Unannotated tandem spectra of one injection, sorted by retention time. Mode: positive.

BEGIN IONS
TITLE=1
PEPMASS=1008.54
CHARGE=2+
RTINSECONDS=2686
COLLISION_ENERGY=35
601.68 10
657.88 12
714.68 8
758.57 29
780.13 12
827.84 13
836.79 83
845.63 26
856.72 7
932.63 65
933.64 10
942.87 13
951.34 100
969.96 7
971.66 55
972.81 8
976.15 8
991.16 26
991.78 7
1045.79 62
1046.84 10
1084.75 30
1171.81 19
1201.86 58
1202.84 11
1240.83 10
1315.00 28
1428.06 8
END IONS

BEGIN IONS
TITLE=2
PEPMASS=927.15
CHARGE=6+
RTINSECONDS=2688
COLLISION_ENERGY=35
758.58 29
762.27 19
780.05 19
854.18 16
858.26 33
858.90 16
882.18 37
896.59 18
900.37 40
903.96 100
911.04 17
957.48 27
964.00 15
968.55 32
972.85 32
990.99 32
996.77 28
1110.65 23
1129.63 54
1130.32 14
1138.28 43
1144.32 45
1157.75 24
1179.47 24
1181.83 20
1196.60 19
1201.21 65
1296.54 15
END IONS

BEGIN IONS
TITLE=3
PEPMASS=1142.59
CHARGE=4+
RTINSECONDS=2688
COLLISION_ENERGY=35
758.48 26
836.86 33
839.31 21
845.62 24
932.64 52
951.21 22
951.82 27
959.02 61
1045.70 50
1110.94 23
1169.53 27
1175.39 31
1201.70 54
1202.63 45
1207.36 28
1212.84 25
1213.56 24
1251.02 21
1251.70 20
1258.70 37
1332.09 26
1337.77 23
1429.07 38
1429.91 21
1437.35 56
1437.98 100
1438.63 44
1695.09 25
END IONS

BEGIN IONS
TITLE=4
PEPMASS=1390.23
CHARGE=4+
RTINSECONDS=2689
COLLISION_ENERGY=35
836.62 22
932.54 32
951.45 42
1045.68 37
1120.67 25
1201.77 32
1316.07 52
1334.54 23
1343.69 57
1429.74 22
1437.43 41
1438.19 78
1475.08 28
1480.82 100
1506.11 35
1517.80 30
1523.95 38
1555.22 19
1556.76 38
1561.24 42
1561.89 46
1594.72 61
1613.76 19
1627.04 28
1632.81 60
1670.76 33
1708.82 20
1830.30 36
END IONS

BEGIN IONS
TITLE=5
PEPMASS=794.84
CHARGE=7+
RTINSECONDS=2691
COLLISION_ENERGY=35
714.98 53
750.78 37
753.33 95
758.65 51
766.49 40
771.41 65
772.29 69
774.68 52
778.58 42
780.39 95
782.63 48
849.68 37
854.14 50
858.65 100
878.40 52
881.99 51
885.46 39
900.28 51
903.86 81
907.64 44
911.31 74
926.48 48
957.64 66
968.64 56
973.03 48
1138.62 39
1175.10 37
1220.97 35
END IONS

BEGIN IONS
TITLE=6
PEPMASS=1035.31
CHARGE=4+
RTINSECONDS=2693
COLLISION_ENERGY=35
758.60 24
836.83 34
845.73 22
932.67 40
951.32 43
952.94 25
953.54 38
958.96 100
1008.94 32
1020.16 21
1021.12 28
1022.82 36
1070.17 20
1110.72 29
1111.83 23
1116.10 39
1201.95 45
1247.87 22
1248.89 30
1249.94 19
1258.39 24
1259.14 23
1265.89 32
1331.79 19
1332.72 21
1429.18 26
1437.74 66
1438.72 20
END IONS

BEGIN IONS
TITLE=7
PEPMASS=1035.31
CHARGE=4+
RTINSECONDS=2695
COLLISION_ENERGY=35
758.53 33
836.61 31
845.61 23
932.63 53
947.12 26
951.42 42
953.35 49
958.87 100
959.59 30
1008.97 28
1020.88 34
1023.01 44
1093.80 23
1111.01 33
1112.01 25
1115.85 24
1116.57 34
1201.96 48
1202.77 36
1225.95 27
1247.88 29
1248.90 39
1258.62 31
1265.88 33
1332.25 29
1429.22 30
1437.38 48
1438.15 69
END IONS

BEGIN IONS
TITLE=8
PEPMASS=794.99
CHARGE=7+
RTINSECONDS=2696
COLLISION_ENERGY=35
649.60 41
666.50 29
677.52 32
710.71 33
721.76 42
738.18 52
753.36 51
758.62 47
762.52 71
764.31 35
771.56 53
775.00 30
776.43 49
777.52 71
780.25 48
849.86 30
858.50 61
877.59 27
881.88 58
901.77 100
903.68 54
922.89 43
968.38 45
1000.91 33
1062.15 33
1129.58 44
1143.84 43
1181.98 53
END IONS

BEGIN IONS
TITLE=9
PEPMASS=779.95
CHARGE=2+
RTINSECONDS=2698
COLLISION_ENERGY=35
480.28 15
514.40 47
551.35 22
599.47 15
601.53 35
627.55 28
658.25 46
664.43 22
665.43 13
666.43 26
667.41 12
714.59 21
744.49 14
751.53 24
752.60 13
758.54 42
761.66 59
762.57 100
763.48 36
765.42 14
771.04 13
771.73 16
845.61 25
932.68 78
933.67 38
1045.70 67
1046.78 29
1201.90 13
END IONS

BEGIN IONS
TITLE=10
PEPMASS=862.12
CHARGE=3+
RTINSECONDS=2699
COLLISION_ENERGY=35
546.51 50
617.54 18
647.19 20
650.85 11
716.43 27
747.68 11
748.61 11
762.50 29
780.53 10
830.09 100
833.14 9
833.78 24
834.60 14
843.58 46
844.50 41
850.22 19
908.66 18
918.13 11
926.68 83
984.59 25
985.40 10
1010.96 13
1020.08 49
1020.77 10
1025.85 11
1027.99 9
1139.82 12
1658.86 23
END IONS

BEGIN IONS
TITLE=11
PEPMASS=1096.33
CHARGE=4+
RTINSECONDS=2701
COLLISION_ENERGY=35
746.26 26
758.57 33
837.19 31
932.64 47
951.18 28
953.37 32
959.14 86
1009.04 23
1031.50 29
1045.73 60
1046.80 23
1077.67 26
1151.18 32
1201.98 55
1202.97 38
1241.93 26
1251.17 39
1258.80 42
1270.78 29
1332.75 29
1338.28 39
1353.89 23
1355.95 28
1374.86 40
1429.05 31
1437.80 100
1438.76 65
1509.03 36
END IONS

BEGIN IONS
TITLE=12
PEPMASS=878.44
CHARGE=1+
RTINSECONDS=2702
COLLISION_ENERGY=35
480.36 6
551.31 13
579.36 8
650.44 7
651.41 6
664.49 10
666.49 6
692.63 9
741.33 5
744.53 5
746.61 6
747.50 5
748.48 6
749.51 6
761.44 13
762.50 5
763.55 9
765.41 62
779.43 14
832.63 8
833.53 17
835.59 6
842.69 6
843.57 14
850.52 72
859.75 11
860.56 81
861.51 100
END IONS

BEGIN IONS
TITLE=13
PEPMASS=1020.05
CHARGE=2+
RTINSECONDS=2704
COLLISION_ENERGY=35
489.54 37
602.33 36
610.42 21
701.57 24
774.69 19
784.11 29
830.57 66
841.25 26
885.65 21
943.70 20
955.10 32
978.28 32
987.78 35
989.90 20
995.65 63
1001.94 54
1003.01 36
1044.61 93
1209.74 23
1258.78 27
1355.89 100
1378.13 20
1395.04 28
1437.46 19
1470.07 36
1550.89 56
1585.01 50
1865.06 21
END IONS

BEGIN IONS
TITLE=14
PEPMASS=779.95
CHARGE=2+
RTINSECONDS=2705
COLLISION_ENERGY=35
480.31 19
514.43 32
551.30 25
552.37 8
599.53 13
601.65 38
627.60 18
647.50 10
649.45 9
658.00 19
658.65 8
664.44 24
666.42 32
714.61 14
734.48 9
744.43 17
751.54 33
758.50 30
761.45 54
762.48 100
763.47 17
771.33 14
845.66 15
932.65 54
933.66 17
1045.72 47
1046.87 15
1201.94 9
END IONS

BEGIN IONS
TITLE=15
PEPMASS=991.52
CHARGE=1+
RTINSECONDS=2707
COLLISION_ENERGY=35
551.36 11
664.57 16
763.48 11
764.52 9
765.53 11
777.50 12
805.62 16
818.99 10
860.67 18
861.56 12
862.63 8
876.56 15
877.86 16
878.64 80
892.57 20
896.64 22
897.60 14
934.05 9
946.67 20
947.73 10
955.73 10
956.69 13
963.08 11
963.79 61
971.64 13
972.88 17
973.65 88
974.61 100
END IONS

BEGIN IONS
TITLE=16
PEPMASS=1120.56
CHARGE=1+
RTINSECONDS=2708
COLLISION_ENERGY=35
664.64 11
779.69 11
860.69 10
878.75 22
890.62 10
892.45 11
906.56 9
959.55 10
979.41 9
989.72 11
991.78 16
1005.95 10
1006.88 8
1007.65 71
1021.66 19
1057.20 11
1060.55 15
1074.42 13
1075.66 21
1084.82 13
1085.66 15
1092.70 54
1097.14 9
1098.03 16
1102.69 100
1103.65 95
1107.63 21
1108.65 9
END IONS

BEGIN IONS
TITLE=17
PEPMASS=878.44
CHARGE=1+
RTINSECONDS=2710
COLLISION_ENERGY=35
480.45 5
551.34 14
579.39 6
650.48 9
651.45 6
664.40 12
666.35 6
692.58 8
741.56 5
746.52 6
747.59 7
748.54 6
749.61 6
761.58 14
762.53 5
763.47 9
765.37 61
779.62 14
832.46 6
833.50 17
834.64 5
842.71 6
843.56 14
849.97 15
850.58 56
859.50 6
860.52 92
861.50 100
END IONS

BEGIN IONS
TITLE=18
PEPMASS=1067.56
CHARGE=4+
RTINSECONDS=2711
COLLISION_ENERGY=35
758.47 45
836.82 49
845.60 27
932.65 46
933.59 28
951.36 94
952.39 37
953.37 89
958.97 80
1010.73 25
1035.75 27
1045.55 81
1046.67 28
1050.31 30
1051.81 30
1054.62 32
1165.49 34
1184.98 28
1201.74 74
1202.81 37
1251.37 37
1258.01 38
1376.83 40
1395.00 34
1395.94 24
1428.97 31
1437.81 100
1438.56 36
END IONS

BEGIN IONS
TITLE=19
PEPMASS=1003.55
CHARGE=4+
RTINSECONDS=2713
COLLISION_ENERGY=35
740.46 22
899.99 38
932.70 22
933.62 39
942.56 39
945.58 31
953.16 39
953.88 45
959.23 100
959.89 70
983.96 72
985.87 21
987.16 26
989.81 48
990.62 27
1045.91 26
1056.29 32
1065.97 26
1116.38 37
1137.87 37
1138.89 54
1171.01 37
1201.21 30
1202.03 58
1258.65 24
1332.06 26
1332.89 23
1438.29 52
END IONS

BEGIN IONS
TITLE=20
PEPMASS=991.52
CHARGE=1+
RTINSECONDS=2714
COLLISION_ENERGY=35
551.41 13
664.49 10
692.49 9
761.60 9
763.47 12
764.51 12
777.44 16
779.48 13
805.54 13
818.98 9
860.61 15
861.57 10
862.67 12
876.58 11
877.92 18
878.53 90
892.59 28
896.61 26
897.66 12
934.16 9
946.58 20
955.92 10
956.76 14
963.05 9
963.67 53
973.05 24
973.81 100
974.67 89
END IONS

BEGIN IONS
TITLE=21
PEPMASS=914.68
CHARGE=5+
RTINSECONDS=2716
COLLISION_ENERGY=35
758.66 46
780.19 44
801.58 53
808.05 23
816.68 29
836.73 32
845.85 17
877.66 19
880.82 18
881.68 28
884.69 29
885.86 18
896.08 24
896.75 100
897.70 38
900.39 33
948.61 24
954.55 19
961.08 22
1003.83 21
1008.89 46
1035.89 20
1090.72 18
1169.73 19
1175.60 19
1213.10 19
1271.02 28
1271.70 18
END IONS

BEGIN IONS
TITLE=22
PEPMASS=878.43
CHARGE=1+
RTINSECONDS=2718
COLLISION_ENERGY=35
480.32 7
536.38 5
551.38 12
579.49 6
650.48 8
651.43 7
664.54 11
666.38 7
692.57 9
747.56 7
748.61 7
749.51 6
761.46 16
762.52 6
763.58 10
764.78 9
765.50 60
779.51 15
832.71 7
833.57 18
834.66 5
842.56 6
843.58 19
850.01 14
850.62 61
860.06 28
860.80 100
861.64 82
END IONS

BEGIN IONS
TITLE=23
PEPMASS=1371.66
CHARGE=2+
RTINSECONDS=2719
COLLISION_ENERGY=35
528.38 12
668.50 7
690.43 9
855.47 6
872.51 8
896.57 13
925.72 6
951.56 6
995.63 9
1000.16 6
1027.18 98
1108.10 11
1119.77 16
1128.58 56
1157.69 10
1181.56 37
1200.73 6
1201.68 7
1209.59 49
1281.81 6
1285.09 7
1290.69 100
1298.48 6
1353.72 53
1354.88 11
1509.84 11
1850.13 10
1933.26 7
END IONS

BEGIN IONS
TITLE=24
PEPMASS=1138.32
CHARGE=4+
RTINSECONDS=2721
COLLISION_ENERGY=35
758.50 30
836.53 26
932.61 56
951.37 34
953.11 30
959.07 46
1004.74 30
1045.71 46
1063.56 27
1065.18 28
1076.10 39
1119.80 63
1120.84 52
1123.32 37
1123.98 26
1169.87 33
1201.67 100
1202.75 41
1251.47 35
1259.30 27
1325.88 33
1420.15 26
1429.49 50
1430.16 25
1437.35 26
1437.96 59
1438.73 44
1440.01 38
END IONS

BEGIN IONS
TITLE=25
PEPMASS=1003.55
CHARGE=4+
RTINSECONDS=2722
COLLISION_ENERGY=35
675.28 17
758.65 17
786.58 14
805.96 26
806.79 18
836.72 17
899.65 17
932.73 39
951.29 35
953.49 32
959.10 72
959.74 27
982.67 17
983.81 18
984.60 15
989.94 28
1045.78 22
1056.90 18
1065.97 18
1119.74 26
1120.76 16
1137.78 42
1138.82 19
1201.63 100
1202.62 30
1258.74 19
1259.46 22
1438.06 25
END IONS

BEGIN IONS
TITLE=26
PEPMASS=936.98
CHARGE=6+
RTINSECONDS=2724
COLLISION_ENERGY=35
758.60 24
780.32 37
836.98 30
845.69 18
883.60 16
896.47 16
907.51 16
910.27 17
914.47 33
916.38 23
917.26 30
918.49 46
919.15 16
919.83 82
920.91 27
921.77 100
923.00 24
923.66 38
972.63 19
982.45 16
1004.18 17
1008.76 23
1106.11 22
1110.78 55
1119.78 16
1125.23 17
1147.89 17
1215.17 19
END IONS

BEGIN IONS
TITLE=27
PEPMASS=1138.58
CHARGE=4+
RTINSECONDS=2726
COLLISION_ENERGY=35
837.04 38
932.66 32
958.93 28
1025.55 38
1035.70 28
1045.69 79
1054.02 27
1059.58 28
1076.15 76
1109.81 45
1117.98 40
1119.99 76
1120.80 68
1125.64 31
1163.85 37
1169.75 54
1201.46 70
1202.22 45
1207.39 35
1259.23 48
1268.63 33
1325.31 28
1332.86 32
1420.63 31
1429.98 33
1437.33 47
1438.29 100
1440.50 43
END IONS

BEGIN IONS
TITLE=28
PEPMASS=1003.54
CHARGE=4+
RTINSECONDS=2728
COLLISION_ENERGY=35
758.44 39
806.22 73
836.60 30
932.56 54
951.20 39
952.00 40
952.98 45
953.67 41
959.05 100
959.83 50
982.71 30
983.85 36
989.86 69
1045.76 37
1065.52 36
1119.77 33
1120.80 31
1137.79 55
1138.80 34
1170.85 28
1193.02 26
1201.32 54
1201.96 93
1202.82 24
1259.07 68
1332.38 27
1333.25 29
1438.19 24
END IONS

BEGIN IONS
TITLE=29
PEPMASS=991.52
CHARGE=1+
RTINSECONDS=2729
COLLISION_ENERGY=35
551.39 11
649.42 8
664.57 13
692.53 8
761.54 7
763.51 9
764.38 9
765.41 7
777.63 14
805.76 11
850.64 7
860.42 24
861.59 12
862.69 7
876.59 13
877.77 15
878.52 97
892.58 24
896.61 13
946.57 25
947.76 7
955.66 9
956.57 17
963.55 79
969.36 8
973.05 31
973.72 89
974.65 100
END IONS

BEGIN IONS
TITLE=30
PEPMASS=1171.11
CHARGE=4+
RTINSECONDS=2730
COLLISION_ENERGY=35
836.79 65
932.70 61
943.19 28
998.68 48
1010.30 27
1045.70 35
1106.65 39
1110.58 70
1111.32 67
1114.20 32
1139.15 36
1139.98 28
1141.21 54
1142.04 35
1153.05 38
1153.80 44
1154.67 36
1201.56 100
1213.18 70
1251.04 72
1274.45 28
1288.85 29
1332.15 27
1338.07 29
1429.15 50
1437.66 51
1438.62 96
1808.00 31
END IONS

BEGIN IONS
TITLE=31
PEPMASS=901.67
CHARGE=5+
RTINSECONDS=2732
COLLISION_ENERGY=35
846.65 13
847.39 11
851.13 16
854.13 22
858.69 22
870.04 22
870.66 17
871.63 10
875.35 14
878.36 11
882.40 32
884.27 11
887.94 12
961.56 19
962.60 7
968.65 10
972.87 8
1001.21 10
1029.47 8
1034.07 16
1062.26 33
1090.46 100
1110.74 18
1117.56 7
1135.02 12
1138.15 13
1138.96 10
1144.56 27
END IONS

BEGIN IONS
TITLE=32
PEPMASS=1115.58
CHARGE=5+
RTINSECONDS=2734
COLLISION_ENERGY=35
845.55 12
932.71 14
959.00 17
964.59 20
1043.60 14
1045.65 15
1056.36 25
1094.79 13
1099.70 100
1103.42 92
1159.73 11
1175.56 18
1184.52 15
1200.60 26
1201.69 14
1202.77 10
1209.46 14
1213.38 15
1224.77 20
1229.20 35
1256.74 10
1257.56 19
1266.67 13
1285.95 14
1343.72 23
1414.34 11
1445.74 14
1446.65 14
END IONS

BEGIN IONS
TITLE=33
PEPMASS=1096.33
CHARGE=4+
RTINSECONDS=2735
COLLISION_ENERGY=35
758.56 31
837.31 29
845.62 24
932.66 49
933.75 22
951.45 57
958.92 35
959.58 34
991.53 32
998.93 23
1009.13 24
1036.07 29
1045.72 54
1046.79 28
1151.20 27
1201.27 43
1202.09 100
1203.43 32
1241.53 22
1251.36 36
1289.24 24
1332.19 28
1356.60 23
1429.20 32
1437.77 94
1438.50 72
1508.98 34
1509.96 24
END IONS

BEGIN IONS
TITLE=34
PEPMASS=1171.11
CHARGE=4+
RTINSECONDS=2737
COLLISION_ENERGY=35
758.67 32
836.68 26
932.63 44
951.42 36
959.11 47
998.56 24
999.61 30
1045.85 33
1106.31 43
1110.75 38
1142.79 29
1153.80 32
1154.95 25
1155.89 28
1201.72 71
1202.47 35
1213.31 49
1245.76 31
1250.91 34
1251.77 29
1274.13 32
1337.96 24
1428.97 26
1437.76 100
1438.63 70
1505.77 27
1569.67 24
1808.20 33
END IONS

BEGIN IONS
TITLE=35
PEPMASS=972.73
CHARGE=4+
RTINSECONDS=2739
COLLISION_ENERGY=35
345.22 21
572.49 17
580.87 17
628.62 17
825.82 24
841.66 24
859.05 33
859.79 100
883.60 23
896.21 17
911.53 24
917.79 30
923.55 17
928.67 26
944.65 42
954.57 40
955.65 69
956.83 35
960.17 25
1015.68 24
1053.64 61
1110.80 43
1138.48 52
1144.63 72
1156.13 17
1177.00 28
1220.24 19
1440.50 21
END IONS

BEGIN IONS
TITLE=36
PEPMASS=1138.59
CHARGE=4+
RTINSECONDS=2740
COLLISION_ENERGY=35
758.54 23
836.87 34
845.45 24
932.61 53
951.45 42
953.35 34
958.61 21
959.28 23
1045.73 47
1076.38 29
1120.84 30
1163.90 20
1169.99 21
1201.58 85
1202.67 40
1207.13 28
1250.64 25
1259.63 36
1325.90 22
1326.77 22
1332.04 21
1332.79 27
1428.75 27
1429.60 45
1431.87 22
1437.92 100
1438.96 42
1440.05 23
END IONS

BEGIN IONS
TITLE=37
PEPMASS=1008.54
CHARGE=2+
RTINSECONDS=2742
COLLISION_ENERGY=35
601.63 7
657.96 11
714.60 11
758.52 29
780.23 13
828.40 6
836.54 76
837.35 20
845.63 19
894.27 6
932.57 59
933.58 6
942.68 20
951.30 100
971.57 45
972.40 6
990.65 9
991.42 22
993.74 6
1045.70 62
1046.70 10
1084.77 29
1171.72 10
1201.86 51
1202.89 10
1240.81 10
1314.91 21
1427.97 14
END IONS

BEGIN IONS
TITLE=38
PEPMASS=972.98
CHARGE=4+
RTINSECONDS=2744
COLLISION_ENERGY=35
703.44 25
746.61 33
849.24 19
859.08 31
859.76 100
895.94 36
939.10 27
944.61 60
945.88 18
952.97 19
954.89 62
955.83 47
1031.30 18
1054.05 24
1072.78 73
1099.16 23
1111.03 27
1112.90 21
1132.85 22
1138.62 59
1144.85 83
1171.13 44
1182.10 51
1215.16 29
1220.74 19
1246.69 29
1281.97 18
1385.24 34
END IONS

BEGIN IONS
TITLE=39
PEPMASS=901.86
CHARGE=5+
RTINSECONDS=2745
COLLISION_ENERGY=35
726.18 8
846.79 29
850.39 9
851.33 30
854.04 19
858.53 27
867.75 8
870.35 69
872.25 14
875.47 24
882.29 51
883.64 9
889.34 13
961.68 24
962.76 10
972.66 10
992.57 12
996.79 9
1001.08 10
1034.02 9
1053.34 8
1057.54 9
1062.10 33
1090.38 100
1110.54 20
1135.15 12
1138.45 22
1144.08 18
END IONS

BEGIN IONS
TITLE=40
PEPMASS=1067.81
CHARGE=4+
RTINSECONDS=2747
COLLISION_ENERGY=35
758.54 29
836.94 50
845.72 22
932.39 36
933.63 26
934.82 35
951.39 38
953.40 64
958.98 100
998.64 23
1011.12 27
1045.94 60
1046.90 27
1164.93 22
1201.26 41
1201.96 48
1203.07 24
1239.83 23
1251.66 27
1257.97 25
1259.04 39
1268.45 22
1298.99 25
1376.89 30
1389.08 25
1394.92 36
1429.24 38
1438.24 44
END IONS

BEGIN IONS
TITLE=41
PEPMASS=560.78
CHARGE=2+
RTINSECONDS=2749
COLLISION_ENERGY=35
243.12 10
342.27 7
439.83 6
446.86 6
482.41 12
490.26 4
496.13 17
502.46 9
503.39 5
504.31 25
511.36 16
525.15 6
538.10 32
542.31 20
543.25 26
546.93 100
551.11 5
551.71 26
552.45 9
664.51 10
666.54 15
765.60 6
779.47 28
793.55 6
878.50 32
890.46 7
908.74 15
1007.56 30
END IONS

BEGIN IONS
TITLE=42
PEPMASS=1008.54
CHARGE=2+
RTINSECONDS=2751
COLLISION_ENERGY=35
658.28 9
714.65 8
758.55 26
780.13 15
827.79 13
836.89 100
845.63 26
894.21 10
932.64 61
933.71 17
942.93 15
951.17 60
951.83 54
971.62 49
972.66 17
991.05 19
991.77 11
1045.65 62
1046.77 19
1084.74 27
1085.83 11
1171.81 13
1201.85 55
1202.94 20
1240.89 9
1314.91 20
1316.11 10
1428.12 11
END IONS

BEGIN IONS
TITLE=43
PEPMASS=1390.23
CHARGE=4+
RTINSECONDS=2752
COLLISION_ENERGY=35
932.64 36
951.15 29
951.90 44
1045.76 41
1120.66 30
1201.29 31
1201.90 83
1202.79 40
1316.13 51
1344.08 64
1429.27 32
1437.78 86
1438.68 52
1475.10 33
1481.11 96
1505.70 32
1523.67 28
1555.74 36
1556.73 33
1561.12 37
1561.95 71
1580.26 37
1594.83 100
1632.87 66
1633.55 35
1670.27 30
1671.10 47
1830.61 32
END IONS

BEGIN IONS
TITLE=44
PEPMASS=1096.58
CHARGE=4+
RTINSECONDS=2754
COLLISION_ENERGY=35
758.46 27
836.89 28
845.62 24
932.56 53
933.80 24
951.52 33
959.28 58
991.94 27
1036.30 24
1045.70 51
1046.70 24
1151.15 30
1201.73 100
1202.93 56
1250.97 24
1251.83 32
1258.70 31
1270.93 20
1288.97 24
1332.58 20
1353.86 32
1356.82 30
1428.93 21
1429.62 42
1437.69 81
1438.51 77
1508.88 36
1509.95 25
END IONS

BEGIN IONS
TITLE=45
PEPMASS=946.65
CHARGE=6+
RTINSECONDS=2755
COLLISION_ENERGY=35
758.47 44
819.46 34
826.18 34
854.15 39
896.83 86
906.29 40
915.91 100
918.81 79
921.08 42
921.88 82
924.16 77
926.77 57
929.03 81
929.83 47
934.26 73
963.29 34
966.93 35
980.76 92
984.49 73
1008.66 41
1029.40 33
1098.98 45
1102.57 34
1106.02 71
1109.23 40
1133.17 42
1138.62 34
1175.46 50
END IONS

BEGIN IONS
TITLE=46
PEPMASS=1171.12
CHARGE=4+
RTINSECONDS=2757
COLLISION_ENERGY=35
845.51 34
932.70 49
951.36 26
959.03 58
1038.86 26
1045.71 42
1110.89 82
1111.59 25
1148.59 23
1153.19 41
1155.53 47
1156.49 27
1201.99 68
1213.08 48
1250.81 47
1251.56 40
1268.72 25
1273.90 26
1297.08 25
1332.26 31
1338.05 42
1391.35 25
1429.21 32
1437.64 100
1438.46 53
1439.20 24
1505.84 31
1506.97 30
END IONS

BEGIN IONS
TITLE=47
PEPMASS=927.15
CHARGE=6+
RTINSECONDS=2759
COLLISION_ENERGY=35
758.54 32
762.10 19
780.17 47
858.46 38
882.20 37
896.86 26
900.37 35
903.44 21
904.17 100
957.72 39
968.54 34
972.88 41
990.86 24
1001.10 17
1008.91 21
1033.86 22
1053.32 16
1110.78 38
1129.37 23
1129.97 59
1138.19 30
1138.86 21
1144.43 49
1157.76 38
1179.55 28
1196.83 27
1201.29 71
1220.58 19
END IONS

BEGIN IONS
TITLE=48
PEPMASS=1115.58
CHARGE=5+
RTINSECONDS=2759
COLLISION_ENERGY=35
932.64 16
943.08 21
959.34 13
964.45 28
1040.14 14
1043.67 17
1045.77 14
1053.33 12
1056.34 24
1098.61 14
1099.24 38
1099.99 69
1103.40 100
1159.71 18
1168.04 15
1175.90 12
1184.25 16
1200.40 30
1201.70 21
1209.80 17
1213.12 29
1224.81 19
1228.82 29
1229.51 19
1257.51 20
1286.07 16
1343.70 28
1446.24 24
END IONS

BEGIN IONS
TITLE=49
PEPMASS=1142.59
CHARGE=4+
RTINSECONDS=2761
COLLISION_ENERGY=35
758.58 15
836.63 14
837.33 14
845.65 14
848.25 16
932.63 32
933.61 14
951.43 30
953.44 14
958.91 27
959.57 18
998.75 14
1045.66 32
1046.70 14
1084.56 13
1201.43 29
1202.09 39
1207.57 15
1213.14 31
1251.21 27
1258.83 22
1259.64 15
1289.48 21
1331.99 14
1338.05 18
1429.67 17
1437.98 100
1439.04 19
END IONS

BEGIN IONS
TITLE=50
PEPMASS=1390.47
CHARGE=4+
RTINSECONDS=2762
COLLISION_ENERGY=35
837.00 49
932.65 37
951.90 37
1045.63 52
1201.70 100
1315.20 27
1315.97 69
1334.48 29
1343.33 32
1344.02 59
1437.31 30
1438.15 79
1475.38 28
1480.68 87
1517.94 44
1523.88 36
1543.65 36
1555.79 42
1556.90 41
1561.33 92
1561.97 34
1580.11 38
1589.21 28
1594.61 87
1595.50 37
1627.09 32
1632.93 81
1829.77 38
END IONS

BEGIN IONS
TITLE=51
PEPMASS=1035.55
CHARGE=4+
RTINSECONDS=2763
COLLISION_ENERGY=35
758.47 27
836.84 44
845.54 22
932.61 51
951.30 45
953.15 45
958.65 37
959.29 100
1009.00 40
1010.70 22
1021.04 30
1022.92 29
1110.59 22
1111.60 30
1115.96 32
1201.26 36
1201.91 68
1202.97 22
1247.88 27
1248.94 36
1249.98 26
1251.07 22
1259.11 29
1265.98 27
1332.71 21
1428.81 20
1437.76 73
1438.62 28
END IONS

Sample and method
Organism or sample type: Homo sapiens
Mass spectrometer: Thermo LTQ XL
Preparation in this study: Sweat pooled, frozen, lyophilized; SDS-PAGE in 2 gels (175 ug peptides or 2 ug protein), slices excised, in-gel digested, reversed-phase nanoLC-MS/MS (Easy-Spray PepMap) on LTQ XL.
Material: sweat
Method: gel loaded with 2ug_Protein
Fraction: gel slice H
Treatment: exercise on treadmill
Run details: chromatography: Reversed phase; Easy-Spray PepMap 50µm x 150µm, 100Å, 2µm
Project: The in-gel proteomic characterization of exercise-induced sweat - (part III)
